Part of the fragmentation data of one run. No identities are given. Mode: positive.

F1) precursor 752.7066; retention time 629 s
254.820[44] / 256.815[22] / 372.734[35] / 374.733[55] / 376.730[39] / 378.729[30] / 380.721[20] / 425.739[16] / 427.737[17] / 428.692[47] / 429.733[33] / 430.695[100] / 432.691[93] / 434.684[80] / 486.661[41] / 487.690[31] / 488.654[70] / 537.107[16]

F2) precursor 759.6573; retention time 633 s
196.857[19] / 254.816[16] / 287.775[14] / 312.780[16] / 370.728[14] / 374.732[16] / 428.692[17] / 430.698[22] / 432.688[23] / 434.686[19] / 481.023[13] / 486.660[14] / 488.652[38] / 490.650[100] / 544.614[16] / 546.612[41] / 548.600[41] / 550.598[18]

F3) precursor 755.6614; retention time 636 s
211.037[14] / 254.819[31] / 256.812[17] / 258.816[14] / 370.735[17] / 374.733[33] / 376.730[16] / 430.696[46] / 432.690[100] / 434.690[48] / 436.685[19] / 485.700[13] / 486.658[42] / 487.695[23] / 488.654[72] / 490.650[71] / 544.616[22] / 546.612[21]

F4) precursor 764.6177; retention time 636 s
227.172[34] / 254.816[48] / 256.818[42] / 258.812[40] / 260.816[28] / 372.735[42] / 374.732[27] / 430.696[54] / 432.689[54] / 488.656[58] / 490.656[51] / 499.675[27] / 548.602[100] / 550.607[70] / 589.558[28] / 604.566[32] / 606.563[50] / 608.546[27]

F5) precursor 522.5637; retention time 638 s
89.047[12] / 107.952[12] / 124.076[17] / 133.071[14] / 147.007[12] / 156.122[12] / 165.050[12] / 173.015[13] / 176.052[16] / 286.305[14] / 286.985[12] / 293.045[16] / 329.202[14] / 371.942[17] / 378.310[14] / 444.974[12] / 506.536[13] / 522.562[100]

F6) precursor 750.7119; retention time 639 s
254.817[25] / 258.806[19] / 369.776[17] / 370.737[26] / 372.735[26] / 374.733[53] / 376.729[39] / 425.737[19] / 427.732[25] / 428.697[44] / 429.735[17] / 430.692[100] / 431.728[21] / 432.693[57] / 434.687[18] / 483.704[20] / 484.733[20] / 487.687[18]

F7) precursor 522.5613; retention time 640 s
103.996[15] / 116.098[17] / 122.874[14] / 125.012[13] / 140.893[14] / 172.981[15] / 173.120[15] / 196.859[13] / 198.850[17] / 256.271[12] / 268.299[15] / 284.297[14] / 369.362[14] / 483.369[14] / 506.515[13] / 520.592[12] / 520.628[15] / 522.562[100]

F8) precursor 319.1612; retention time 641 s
80.934[13] / 107.051[17] / 123.067[12] / 140.897[11] / 193.074[16] / 200.118[12] / 213.109[15] / 214.104[18] / 236.097[12] / 237.106[40] / 259.184[17] / 261.106[13] / 277.126[23] / 278.131[14] / 287.112[11] / 304.138[12] / 305.145[15] / 319.161[100]

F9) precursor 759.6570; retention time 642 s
196.857[17] / 256.814[34] / 332.835[18] / 372.732[26] / 374.730[38] / 376.721[20] / 378.721[20] / 403.199[17] / 430.695[54] / 432.690[61] / 434.690[37] / 486.653[23] / 488.657[100] / 490.651[73] / 544.617[19] / 546.606[49] / 548.609[36] / 555.360[16]

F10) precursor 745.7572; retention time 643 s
198.857[22] / 256.813[51] / 312.771[23] / 314.777[19] / 364.826[25] / 367.776[45] / 369.775[84] / 370.741[42] / 372.733[100] / 374.731[64] / 376.733[26] / 422.780[23] / 423.737[36] / 425.743[49] / 426.779[25] / 427.733[53] / 428.694[30] / 430.694[40]

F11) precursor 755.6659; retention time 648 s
254.824[22] / 256.813[28] / 372.731[56] / 374.734[34] / 376.732[26] / 428.698[30] / 430.690[72] / 432.691[89] / 434.687[69] / 436.678[27] / 485.691[29] / 486.659[39] / 487.690[25] / 488.652[71] / 490.651[100] / 492.651[33] / 543.648[21] / 546.613[49]

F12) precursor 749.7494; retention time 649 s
198.855[28] / 256.814[26] / 369.779[23] / 371.767[22] / 372.732[78] / 374.732[39] / 376.728[26] / 425.734[53] / 427.736[39] / 428.693[47] / 429.733[33] / 430.691[100] / 432.691[89] / 434.693[30] / 483.693[23] / 486.651[28] / 488.652[32] / 510.551[21]

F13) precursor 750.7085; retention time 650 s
256.816[25] / 372.733[35] / 374.733[54] / 376.729[36] / 378.717[18] / 424.772[15] / 425.737[27] / 427.739[34] / 428.702[50] / 429.732[28] / 430.690[100] / 432.687[83] / 434.677[26] / 483.691[50] / 486.654[19] / 487.683[18] / 488.650[30] / 538.696[20]

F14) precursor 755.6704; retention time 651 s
173.020[15] / 256.814[39] / 312.780[17] / 355.889[20] / 372.739[47] / 374.731[19] / 383.764[18] / 428.696[19] / 430.697[73] / 432.693[49] / 434.686[64] / 436.683[17] / 483.691[18] / 486.655[24] / 487.686[20] / 488.652[100] / 544.609[22] / 546.613[17]

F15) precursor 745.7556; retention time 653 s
254.819[22] / 367.782[31] / 369.780[28] / 370.737[46] / 371.774[26] / 372.732[100] / 374.733[94] / 420.797[20] / 422.774[31] / 423.742[57] / 424.794[23] / 425.738[47] / 427.729[40] / 428.692[55] / 430.696[62] / 476.748[28] / 482.729[23] / 483.703[28]

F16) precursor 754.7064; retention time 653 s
196.860[17] / 198.851[24] / 254.817[38] / 258.815[18] / 312.778[15] / 372.733[22] / 374.730[34] / 428.699[12] / 429.743[14] / 430.694[60] / 432.691[100] / 434.688[63] / 485.691[23] / 486.657[29] / 487.691[24] / 488.657[69] / 538.679[12] / 546.615[15]

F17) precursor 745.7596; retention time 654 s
314.773[25] / 316.777[18] / 367.775[21] / 369.777[36] / 370.735[36] / 370.780[24] / 371.773[17] / 372.736[100] / 374.735[60] / 376.730[24] / 422.785[21] / 424.761[16] / 425.739[40] / 427.737[30] / 428.698[18] / 429.730[26] / 430.693[37] / 478.743[28]

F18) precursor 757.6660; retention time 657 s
256.813[26] / 258.815[19] / 312.777[17] / 372.737[34] / 374.729[27] / 378.725[16] / 430.697[32] / 432.694[26] / 434.689[33] / 486.661[23] / 488.652[35] / 489.685[18] / 490.651[100] / 490.715[17] / 492.650[49] / 544.613[23] / 546.614[62] / 548.613[24]

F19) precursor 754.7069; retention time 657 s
80.933[16] / 228.154[15] / 316.774[17] / 370.737[47] / 372.737[26] / 427.744[21] / 428.692[30] / 430.698[50] / 432.689[100] / 434.691[56] / 436.691[16] / 485.694[23] / 486.656[41] / 487.691[25] / 488.654[100] / 490.651[90] / 522.491[16] / 546.612[19]

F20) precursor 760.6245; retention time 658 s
196.855[27] / 211.047[19] / 256.815[34] / 314.774[25] / 372.738[32] / 374.737[49] / 428.701[32] / 430.697[58] / 432.692[44] / 434.691[27] / 488.655[43] / 490.653[100] / 544.613[37] / 546.619[32] / 548.615[63] / 550.605[37] / 602.571[19] / 604.570[20]

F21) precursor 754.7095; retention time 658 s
254.812[21] / 256.818[18] / 370.732[24] / 372.736[20] / 374.735[37] / 430.697[65] / 431.739[20] / 432.696[94] / 434.695[57] / 436.686[24] / 485.694[22] / 486.655[23] / 487.693[27] / 488.659[100] / 489.690[29] / 490.654[74] / 492.653[32] / 546.627[18]

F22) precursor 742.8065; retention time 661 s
254.818[25] / 256.822[26] / 314.775[41] / 362.825[20] / 364.826[31] / 365.784[31] / 366.817[21] / 367.780[100] / 369.778[39] / 370.737[45] / 371.775[30] / 372.736[70] / 374.730[29] / 420.777[38] / 422.789[20] / 425.742[49] / 427.734[26] / 480.739[24]

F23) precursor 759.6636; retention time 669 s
101.060[27] / 256.817[21] / 314.779[16] / 370.729[13] / 372.735[44] / 374.728[21] / 376.725[13] / 430.697[35] / 432.699[36] / 434.687[33] / 436.688[14] / 488.656[38] / 490.653[100] / 544.615[18] / 545.648[15] / 546.612[42] / 548.612[33] / 550.611[19]

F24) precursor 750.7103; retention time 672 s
196.856[23] / 254.818[22] / 256.811[18] / 258.811[18] / 370.735[19] / 372.732[45] / 374.733[48] / 427.735[44] / 428.699[53] / 429.730[20] / 430.693[100] / 432.690[74] / 434.687[27] / 481.698[20] / 483.695[39] / 485.694[21] / 486.654[23] / 488.650[30]

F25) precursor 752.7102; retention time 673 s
254.818[59] / 256.814[19] / 314.784[19] / 316.771[19] / 372.735[48] / 374.733[34] / 376.731[32] / 427.732[23] / 428.696[36] / 429.728[37] / 430.694[100] / 432.689[65] / 434.692[71] / 481.702[20] / 483.690[37] / 486.655[50] / 487.691[25] / 488.651[47]

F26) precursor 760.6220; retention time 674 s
198.855[20] / 200.853[18] / 254.814[22] / 256.819[27] / 260.813[22] / 312.772[17] / 374.733[30] / 428.698[27] / 430.692[32] / 432.690[61] / 434.692[35] / 436.683[42] / 488.652[45] / 490.650[100] / 544.616[33] / 546.611[58] / 548.611[46] / 550.597[42]

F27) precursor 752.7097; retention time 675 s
254.814[25] / 372.737[29] / 374.735[35] / 427.726[24] / 428.695[32] / 429.740[17] / 430.694[100] / 431.720[21] / 432.695[59] / 436.688[17] / 483.703[27] / 485.695[23] / 486.655[44] / 487.696[20] / 488.658[46] / 489.689[18] / 544.602[14] / 546.575[18]

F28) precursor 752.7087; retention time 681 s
254.815[52] / 256.813[29] / 314.768[25] / 372.737[45] / 374.735[47] / 376.732[29] / 428.702[22] / 430.695[94] / 432.692[100] / 434.688[43] / 436.679[16] / 483.694[29] / 485.696[16] / 486.652[40] / 487.695[39] / 488.658[57] / 538.701[17] / 541.648[16]

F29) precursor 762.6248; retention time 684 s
218.161[15] / 265.085[17] / 434.681[26] / 486.657[16] / 543.644[25] / 544.618[20] / 545.646[24] / 546.613[78] / 547.640[33] / 548.611[85] / 550.608[100] / 552.611[21] / 601.618[16] / 602.580[28] / 603.625[19] / 604.570[51] / 605.615[17] / 606.573[26]

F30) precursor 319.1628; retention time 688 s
82.928[17] / 105.059[15] / 122.044[20] / 212.098[15] / 213.103[25] / 220.061[20] / 225.097[17] / 234.115[20] / 236.099[14] / 238.105[17] / 251.106[17] / 266.150[16] / 278.138[24] / 279.117[15] / 281.157[17] / 287.105[15] / 302.141[15] / 319.162[100]

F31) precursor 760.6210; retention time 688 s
200.856[33] / 254.816[61] / 256.816[33] / 312.772[32] / 314.775[28] / 374.729[42] / 376.726[45] / 428.693[28] / 430.696[55] / 432.687[51] / 434.691[83] / 436.680[26] / 486.654[29] / 488.655[92] / 544.612[38] / 546.613[48] / 548.609[100] / 550.608[66]

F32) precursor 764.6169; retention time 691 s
196.860[30] / 198.854[31] / 254.817[33] / 256.815[74] / 316.770[32] / 370.735[52] / 372.732[45] / 430.700[32] / 432.691[68] / 434.691[40] / 446.671[34] / 494.657[40] / 546.617[41] / 548.602[57] / 550.611[100] / 552.604[46] / 604.570[69] / 606.563[77]

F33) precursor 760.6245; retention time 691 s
254.816[61] / 256.816[27] / 307.236[22] / 314.775[25] / 316.770[25] / 370.745[30] / 372.741[29] / 374.733[38] / 376.725[24] / 388.707[25] / 428.693[23] / 430.693[79] / 488.657[46] / 490.650[100] / 544.618[29] / 546.612[71] / 548.612[91] / 550.604[42]

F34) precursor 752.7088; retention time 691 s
198.852[19] / 200.855[24] / 254.821[70] / 256.818[38] / 370.788[21] / 372.739[50] / 374.733[54] / 376.728[48] / 428.701[33] / 430.697[100] / 432.692[91] / 434.692[72] / 483.698[24] / 485.696[22] / 486.651[29] / 487.694[20] / 488.656[76] / 490.654[45]

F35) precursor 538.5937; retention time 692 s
85.086[10] / 152.002[11] / 164.073[11] / 175.064[10] / 184.969[11] / 247.088[11] / 253.042[10] / 281.260[11] / 282.275[34] / 282.314[21] / 373.228[10] / 400.981[10] / 406.830[10] / 412.956[10] / 521.584[11] / 536.571[24] / 536.912[13] / 538.591[100]

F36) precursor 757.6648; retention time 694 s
82.934[21] / 254.822[27] / 256.815[34] / 314.774[30] / 372.733[35] / 374.725[20] / 376.734[35] / 428.699[32] / 430.692[42] / 432.692[74] / 434.693[42] / 436.684[27] / 486.659[34] / 488.659[85] / 490.653[100] / 544.618[57] / 546.616[50] / 548.609[25]

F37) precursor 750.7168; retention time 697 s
225.122[19] / 256.815[27] / 258.814[26] / 370.739[25] / 372.737[57] / 374.736[73] / 376.725[32] / 427.740[26] / 428.699[45] / 429.735[21] / 430.697[100] / 432.693[86] / 434.682[44] / 481.691[24] / 483.699[30] / 486.657[45] / 487.696[24] / 488.660[32]

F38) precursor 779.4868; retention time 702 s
140.893[23] / 168.023[23] / 254.818[38] / 256.816[58] / 258.810[24] / 312.778[25] / 314.773[28] / 316.773[26] / 372.732[21] / 374.735[40] / 376.725[36] / 430.690[100] / 432.693[21] / 434.690[29] / 436.686[23] / 486.663[23] / 490.651[45] / 494.653[27]

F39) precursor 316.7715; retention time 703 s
59.035[50] / 80.934[47] / 82.932[83] / 99.066[64] / 109.091[46] / 125.079[57] / 146.060[44] / 149.054[54] / 150.051[50] / 196.975[47] / 198.853[67] / 216.109[55] / 229.063[57] / 236.109[100] / 256.115[90] / 259.139[46] / 262.185[62] / 315.169[55]

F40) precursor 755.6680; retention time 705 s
97.062[26] / 254.817[22] / 256.820[27] / 314.769[22] / 370.738[31] / 372.736[21] / 374.737[21] / 428.699[29] / 430.690[58] / 432.690[92] / 434.686[36] / 436.683[51] / 486.656[42] / 488.653[89] / 490.651[100] / 492.651[37] / 544.625[28] / 546.621[22]

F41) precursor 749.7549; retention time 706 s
146.048[17] / 256.817[23] / 312.773[24] / 370.738[31] / 371.159[17] / 371.776[15] / 372.736[51] / 374.734[100] / 376.720[19] / 428.697[82] / 429.735[25] / 430.693[97] / 432.688[46] / 434.690[18] / 483.697[29] / 485.690[17] / 486.660[17] / 520.610[15]

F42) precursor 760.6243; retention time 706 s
254.816[15] / 256.818[15] / 374.734[12] / 434.691[13] / 487.701[13] / 488.651[30] / 489.694[12] / 490.653[47] / 543.655[22] / 544.618[17] / 545.650[28] / 546.615[73] / 548.606[100] / 550.611[33] / 550.667[14] / 601.615[13] / 602.576[23] / 604.574[17]

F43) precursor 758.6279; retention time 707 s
200.850[22] / 254.817[50] / 256.822[34] / 258.813[31] / 372.737[58] / 430.689[46] / 432.688[30] / 434.683[53] / 436.684[26] / 486.659[26] / 487.692[21] / 488.655[50] / 490.651[100] / 544.626[35] / 545.649[31] / 546.615[42] / 548.611[66] / 550.606[27]

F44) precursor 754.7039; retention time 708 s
254.817[28] / 256.817[28] / 258.811[19] / 372.736[36] / 374.728[22] / 376.730[28] / 427.741[23] / 428.694[32] / 429.735[35] / 430.699[57] / 432.693[100] / 434.686[52] / 485.705[21] / 486.654[25] / 488.652[76] / 490.651[73] / 544.621[27] / 546.617[21]

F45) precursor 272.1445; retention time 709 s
80.035[20] / 98.908[16] / 108.043[17] / 120.056[17] / 123.074[20] / 147.083[15] / 148.078[100] / 149.064[34] / 149.084[20] / 156.060[18] / 172.077[18] / 173.074[29] / 189.104[29] / 192.887[16] / 213.107[20] / 215.074[15] / 230.132[95] / 231.154[31]

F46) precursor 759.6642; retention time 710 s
196.859[49] / 198.852[26] / 256.812[75] / 312.781[35] / 335.864[37] / 372.738[56] / 374.728[33] / 428.697[52] / 430.694[90] / 432.693[61] / 434.686[33] / 486.659[35] / 488.655[87] / 490.652[100] / 544.614[38] / 546.611[88] / 548.611[56] / 550.602[28]

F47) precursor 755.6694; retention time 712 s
254.817[43] / 256.813[22] / 258.812[25] / 370.739[40] / 372.735[25] / 376.713[24] / 376.739[21] / 428.698[32] / 430.696[24] / 432.698[63] / 434.690[37] / 436.684[24] / 440.760[21] / 486.660[40] / 487.703[23] / 488.653[100] / 541.646[21] / 546.623[43]

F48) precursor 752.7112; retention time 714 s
254.818[29] / 256.815[23] / 258.812[17] / 372.734[31] / 374.730[49] / 427.734[24] / 428.692[28] / 429.735[19] / 430.693[70] / 432.691[100] / 434.684[22] / 483.696[17] / 485.692[15] / 486.652[19] / 487.689[19] / 488.653[52] / 490.650[26] / 544.610[19]

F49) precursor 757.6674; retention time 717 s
227.160[21] / 254.825[25] / 256.814[34] / 314.772[20] / 370.733[18] / 376.730[17] / 430.691[37] / 432.696[53] / 434.688[44] / 436.686[21] / 486.654[66] / 487.695[19] / 488.652[100] / 490.654[70] / 492.651[35] / 544.617[30] / 546.616[73] / 548.620[32]

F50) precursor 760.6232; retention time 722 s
196.858[26] / 254.819[48] / 256.817[50] / 258.813[33] / 372.736[44] / 376.735[22] / 428.697[38] / 430.696[42] / 432.695[65] / 434.694[40] / 488.656[54] / 490.651[100] / 492.650[86] / 494.652[32] / 546.613[42] / 548.608[48] / 550.608[56] / 604.568[24]

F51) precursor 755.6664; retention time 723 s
200.853[17] / 254.823[32] / 256.817[35] / 314.772[22] / 370.736[21] / 372.734[18] / 374.732[19] / 376.738[25] / 430.694[54] / 432.691[62] / 434.692[54] / 485.694[25] / 486.656[51] / 488.657[100] / 541.650[23] / 543.657[20] / 544.613[24] / 546.614[21]

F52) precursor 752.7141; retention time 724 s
254.818[27] / 256.813[17] / 258.806[21] / 293.878[12] / 372.735[30] / 374.732[43] / 376.727[20] / 428.696[19] / 430.694[56] / 432.690[67] / 434.685[28] / 483.705[12] / 485.698[18] / 486.658[22] / 487.689[18] / 488.654[100] / 490.653[20] / 522.961[12]

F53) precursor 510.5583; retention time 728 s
80.950[9] / 85.089[6] / 151.135[7] / 178.898[8] / 228.180[8] / 244.006[7] / 247.100[7] / 255.281[13] / 256.290[7] / 258.271[7] / 282.313[19] / 286.303[11] / 340.367[7] / 426.202[7] / 492.553[29] / 494.548[10] / 508.545[12] / 510.560[100]

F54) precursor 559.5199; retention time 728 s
80.934[21] / 122.968[12] / 140.890[12] / 147.049[11] / 151.139[18] / 177.105[13] / 198.079[11] / 203.062[13] / 226.974[13] / 254.815[10] / 256.818[14] / 277.095[11] / 283.261[10] / 304.815[13] / 309.277[11] / 491.319[10] / 557.072[13] / 559.513[100]

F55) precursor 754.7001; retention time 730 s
198.853[23] / 254.815[28] / 256.815[36] / 370.738[24] / 372.737[19] / 374.733[23] / 429.732[26] / 430.694[72] / 432.692[100] / 434.689[54] / 485.691[18] / 486.651[21] / 487.677[31] / 488.651[89] / 490.651[95] / 492.651[25] / 544.628[23] / 546.616[38]

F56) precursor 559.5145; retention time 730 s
124.033[5] / 137.086[4] / 161.068[4] / 176.050[12] / 254.821[4] / 255.065[6] / 255.110[4] / 257.053[5] / 316.195[5] / 324.159[6] / 325.966[4] / 329.149[4] / 385.174[5] / 396.196[6] / 459.785[4] / 479.232[5] / 556.278[5] / 559.513[100]

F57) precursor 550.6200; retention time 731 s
90.964[16] / 138.891[17] / 172.105[14] / 192.009[14] / 200.847[13] / 211.085[14] / 212.831[12] / 254.041[15] / 255.227[13] / 271.147[13] / 280.048[14] / 296.333[13] / 298.341[19] / 314.804[13] / 327.225[13] / 463.339[12] / 546.299[14] / 550.623[100]

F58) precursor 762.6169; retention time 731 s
196.856[23] / 198.854[25] / 254.816[34] / 256.816[31] / 258.818[23] / 314.773[24] / 370.738[22] / 372.739[31] / 374.729[50] / 430.694[46] / 432.691[72] / 434.685[31] / 488.650[42] / 544.606[23] / 546.609[58] / 548.606[100] / 550.607[56] / 604.573[28]

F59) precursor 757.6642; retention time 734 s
254.815[20] / 256.813[12] / 260.807[13] / 372.733[19] / 374.725[12] / 428.693[12] / 430.694[22] / 432.692[46] / 434.686[22] / 485.696[14] / 486.655[14] / 486.687[16] / 490.654[100] / 494.669[11] / 544.618[22] / 545.670[11] / 546.608[32] / 548.612[20]

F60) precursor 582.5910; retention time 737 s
80.934[18] / 104.052[14] / 124.088[14] / 173.150[15] / 176.061[12] / 180.061[14] / 193.038[12] / 198.854[11] / 221.993[13] / 281.293[27] / 282.274[100] / 295.143[12] / 299.301[32] / 373.194[15] / 387.159[11] / 464.184[11] / 467.004[12] / 537.539[19]

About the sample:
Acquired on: maXis
Run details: run type: blank; method: maXis QTOF
Title: Coral Interface Metabolomics
Keywords: Coral
